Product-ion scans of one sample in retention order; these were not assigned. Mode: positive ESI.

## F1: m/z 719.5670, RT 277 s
           mz    norm. int.
      163.113            12
      184.072           212
      186.084            13
      219.182            24
      301.139           121
      311.253            29
      339.289            17
      441.299           533
      465.354            20
      527.384            49
      573.464            17
      660.358            24
      660.432            18
      661.559            54
      719.558          1000

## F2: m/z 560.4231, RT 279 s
           mz    norm. int.
       88.114           329
      121.095            12
      311.274            39
      368.343           107
      371.285            21
      386.333            22
      386.351            33
      386.367            33
      501.331            50
      507.447            13
      507.475            13
      525.401            51
      525.418            13
      542.476            26
      543.389            13
      560.417          1000

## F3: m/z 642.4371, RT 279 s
           mz    norm. int.
      119.084            97
      239.236            47
      280.118            47
      335.181            45
      385.295           113
      456.135            42
      457.138            84
      487.338            44
      505.357            82
      509.185            32
      511.176            56
      512.190            58
      513.199           117
      568.252            47
      569.255           131
      582.311            55
      621.331            59
      624.335            39
      625.321          1000
      625.393           120
      625.417           310
      642.436           318

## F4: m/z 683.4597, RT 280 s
           mz    norm. int.
      223.052            23
      280.119            27
      336.177            23
      337.185            22
      454.116            25
      455.132            41
      500.443            77
      509.183            43
      510.190           127
      511.193           170
      566.246            83
      567.253           175
      621.317            39
      622.315           164
      623.315          1000
      624.437           101
      643.298            41

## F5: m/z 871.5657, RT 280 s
           mz    norm. int.
      184.077            69
      250.119            32
      250.184           282
      251.123            48
      251.140           145
      251.166           194
      251.200            48
      251.229            48
      429.261            63
      621.332            51
      643.305           271
      773.508            85
      773.541            57
      811.524           116
      812.470            58
      812.494            58
      815.395            29
      853.548           506
      871.571          1000

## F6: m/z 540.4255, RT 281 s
           mz    norm. int.
      121.069            26
      133.068           124
      133.092            27
      165.100            31
      177.091          1000
      191.107            33
      196.121           100
      253.099           142
      271.149           245
      271.164            39
      327.181           442
      397.291           380
      512.466           108
      522.396            82
      522.477            82
      523.105           109
      523.400           368
      523.420           292
      523.444            54

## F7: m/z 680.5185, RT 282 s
           mz    norm. int.
       59.063           427
       60.065            41
      184.074           317
      223.052            23
      271.204            21
      279.117            28
      335.176            35
      453.120            40
      509.184           233
      565.246           195
      621.309          1000
      622.314            39
      678.195            43
      680.519           507

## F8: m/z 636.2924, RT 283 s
           mz    norm. int.
      184.072           177
      453.111           130
      495.429            51
      495.443           102
      556.461           144
      565.250           218
      621.303          1000
      636.292            77

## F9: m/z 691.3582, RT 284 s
           mz    norm. int.
       71.063           111
      184.073            39
      301.136            11
      413.266            66
      593.520             6
      640.793             8
      689.110             6
      691.363          1000

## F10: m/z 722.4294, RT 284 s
           mz    norm. int.
      102.129           260
      184.073            47
      496.340            22
      509.179            70
      565.250            54
      621.309           901
      722.426          1000

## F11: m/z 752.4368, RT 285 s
           mz    norm. int.
       86.097            13
      115.136            14
      132.116            19
      132.139           521
      184.072           217
      185.076            29
      186.081            13
      478.324            19
      478.351            15
      621.301            38
      693.418            11
      734.532            55
      752.439          1000

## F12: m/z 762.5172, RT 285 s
           mz    norm. int.
      142.136           120
      184.073           661
      185.071            38
      285.239            63
      309.242           177
      311.259           999
      337.274          1000
      339.288           296
      504.365            95
      522.343            37
      522.364            74
      565.493            39
      573.500            42
      577.513            66
      603.525            80
      621.492           122
      644.292            66
      709.456            82
      727.482           266
      744.551           491
      745.504           886
      760.075            63

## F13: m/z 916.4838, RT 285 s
           mz    norm. int.
      335.180            21
      509.188            71
      565.251           124
      621.312          1000
      638.340           357
      916.494            59

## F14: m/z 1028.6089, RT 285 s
           mz    norm. int.
      391.289            26
      509.185            54
      565.247            66
      621.310          1000
      638.337           478
     1028.612           226

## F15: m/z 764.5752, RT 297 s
           mz    norm. int.
      143.157            27
      144.160            20
      184.072           148
      309.240            76
      310.244            58
      311.244            22
      311.259            19
      338.231            10
      339.292            70
      340.295           100
      341.289            74
      575.488            17
      581.380            15
      623.503           126
      704.273            15
      705.377            33
      706.558            11
      729.491            21
      729.514            11
      746.493            11
      747.515           115
      764.570          1000

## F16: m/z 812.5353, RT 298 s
           mz    norm. int.
      184.073            23
      311.258           170
      313.273           237
      337.275            76
      339.285            26
      359.257            20
      361.273            66
      363.289            10
      385.274           173
      387.289           118
      623.499            25
      627.514            11
      627.547            25
      629.460             8
      671.545            18
      753.438            28
      759.499             9
      777.509            55
      794.547             9
      794.615             8
      795.515           218
      812.531          1000

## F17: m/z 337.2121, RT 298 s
           mz    norm. int.
       59.063          1000
      201.053            25
      236.141            55
      279.097            49
      337.212           493

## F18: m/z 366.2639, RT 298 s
           mz    norm. int.
       88.080            25
       88.113          1000
      279.095            31
      284.293            55
      366.263           321

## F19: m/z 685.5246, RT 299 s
           mz    norm. int.
      146.978            11
      184.075             6
      480.481            20
      502.459            99
      626.455           215
      643.277             6
      643.322             8
      644.295           227
      683.351            15
      685.523          1000

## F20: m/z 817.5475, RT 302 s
           mz    norm. int.
      163.110            57
      184.071            16
      203.139             9
      219.172           205
      346.172            15
      364.184            58
      470.226            91
      505.231            11
      526.286           115
      576.265            46
      632.332           129
      688.391           462
      744.454           249
      783.577            13
      799.577            13
      800.517           145
      817.543          1000

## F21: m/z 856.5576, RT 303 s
           mz    norm. int.
       59.063            11
      184.073            56
      304.029            12
      618.351            13
      639.469            26
      693.390            22
      697.526            40
      737.429            14
      774.500            19
      780.546           123
      796.477           133
      796.512           106
      798.560           365
      838.580            29
      856.545          1000

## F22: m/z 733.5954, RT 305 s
           mz    norm. int.
      184.073           263
      675.541          1000
      733.586           223

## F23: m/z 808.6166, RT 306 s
           mz    norm. int.
      184.073           122
      496.334            41
      623.502           281
      750.556          1000

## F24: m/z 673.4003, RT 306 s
           mz    norm. int.
      184.073          1000
      395.334           366
      638.468           931
      673.398           717

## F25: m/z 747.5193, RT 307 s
           mz    norm. int.
      184.072           480
      185.076            82
      311.259          1000
      313.270            38
      339.291           972
      562.499            44
      564.456            59
      575.506            98
      688.454           105
      729.481            50
      729.515            83
      730.515            33

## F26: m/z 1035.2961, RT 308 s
           mz    norm. int.
      415.263            34
      638.428           156
      638.460            42
      639.435            21
      639.455            62
      697.517          1000
      697.560            43
      698.511           214
      698.533            84
      698.552            65
      975.440           103
     1035.304           288

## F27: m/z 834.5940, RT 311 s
           mz    norm. int.
      184.073            68
      236.236            54
      264.268            35
      474.465            38
      492.477           295
      510.488            54
      522.356            23
      649.516            19
      654.528            16
      705.394            28
      776.577           778
      816.582           377
      834.590          1000

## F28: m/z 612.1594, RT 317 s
           mz    norm. int.
      207.034           249
      223.062           307
      248.984           124
      265.025            28
      266.996           150
      267.016            29
      281.051           990
      297.085           471
      355.072          1000
      367.346            67
      371.104           101
      373.088           135
      400.976            53
      595.139           337

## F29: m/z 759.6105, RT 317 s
           mz    norm. int.
      184.073           207
      364.291            30
      574.488            36
      618.515            45
      701.553          1000

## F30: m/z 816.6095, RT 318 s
           mz    norm. int.
      184.073            80
      337.274             8
      339.287           408
      340.293            56
      341.296            26
      361.273            31
      362.274            34
      363.286           377
      475.345             9
      627.533            46
      729.524            50
      757.419            14
      758.560            18
      760.452             8
      781.534            26
      782.567            14
      798.588            20
      799.543           161
      816.601          1000

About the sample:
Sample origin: Homo sapiens
Study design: Lipidomics of HuH-7_Lok liver cells with stable overexpression of NAFLD-associated genes (TM6SF2 wild type and E167K variant) or antisense knockdown, grown in delipidated serum medium and loaded with oleic acid. The design compares variant and wild-type overexpression with vector controls, and knockdown with scrambled controls.
Run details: material: cells; dose: 200 uM; treatment: BSA-oleic acid; method: positive mode QTOF; genotype: empty vector; time: 24 hours; medium: delipidated serum DMEM; strain: HuH-7_Lok
Study: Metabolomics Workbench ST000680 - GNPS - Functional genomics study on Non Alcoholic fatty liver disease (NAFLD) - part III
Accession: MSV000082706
